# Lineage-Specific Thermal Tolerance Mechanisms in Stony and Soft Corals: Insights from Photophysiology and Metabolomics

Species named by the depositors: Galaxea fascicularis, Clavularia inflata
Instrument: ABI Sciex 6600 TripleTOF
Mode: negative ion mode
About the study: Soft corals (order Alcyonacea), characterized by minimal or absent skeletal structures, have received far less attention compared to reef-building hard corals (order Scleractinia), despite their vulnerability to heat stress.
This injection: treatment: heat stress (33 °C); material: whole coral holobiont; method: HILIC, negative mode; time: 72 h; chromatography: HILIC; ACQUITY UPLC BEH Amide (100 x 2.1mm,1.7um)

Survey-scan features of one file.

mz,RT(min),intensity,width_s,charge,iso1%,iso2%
147.029,0.76,7.9e3,9,-,-,-
381.277,0.76,7.9e3,3,-,-,-
418.043,0.76,7.5e3,3,-,-,-
223.036,0.76,7.2e3,5,-,-,-
138.019,0.76,5.7e3,8,-,-,-
233.154,0.76,5.4e3,10,-,-,-
121.029,0.76,5.3e3,6,-,-,-
125.024,0.76,5.2e3,8,-,-,-
175.008,0.76,5.1e3,8,-,-,-
563.213,0.76,4.4e3,4,-,-,-
178.050,0.76,4.3e3,9,-,-,-
205.035,0.76,3.6e3,4,-,-,-
220.146,0.76,3.5e3,4,-,-,-
117.929,0.76,3.2e3,6,-,-,-
267.144,0.76,3.1e3,9,-,-,-
141.018,0.76,2.7e3,9,-,-,-
212.057,0.76,2.6e3,6,-,-,-
843.559,0.77,3.1e4,4,-,-,-
291.162,0.77,2.3e4,4,-,-,-
272.077,0.77,1.8e4,9,1,15,-
241.001,0.77,1.8e4,4,-,-,-
161.045,0.77,1.5e4,7,-,-,-
406.124,0.77,1.2e4,5,-,-,-
114.936,0.77,1.1e4,8,-,-,-
339.325,0.77,8.5e3,4,-,-,-
99.926,0.77,8.3e3,8,-,-,-
276.126,0.77,7.2e3,5,-,-,-
239.054,0.77,6.8e3,6,-,-,-
359.293,0.77,6.7e3,3,-,-,-
537.198,0.77,5.5e3,3,-,-,-
181.995,0.77,5.4e3,5,-,-,-
284.991,0.77,4.6e3,6,-,-,-
444.123,0.77,4.3e3,3,-,-,-
113.043,0.77,3.7e3,8,-,-,-
493.314,0.77,3.6e3,3,-,-,-
397.128,0.77,3.5e3,3,-,-,-
286.092,0.77,2.9e3,6,-,-,-
422.254,0.78,2.4e4,3,-,-,-
274.038,0.78,1.0e4,5,-,-,-
335.290,0.78,8.5e3,4,-,-,-
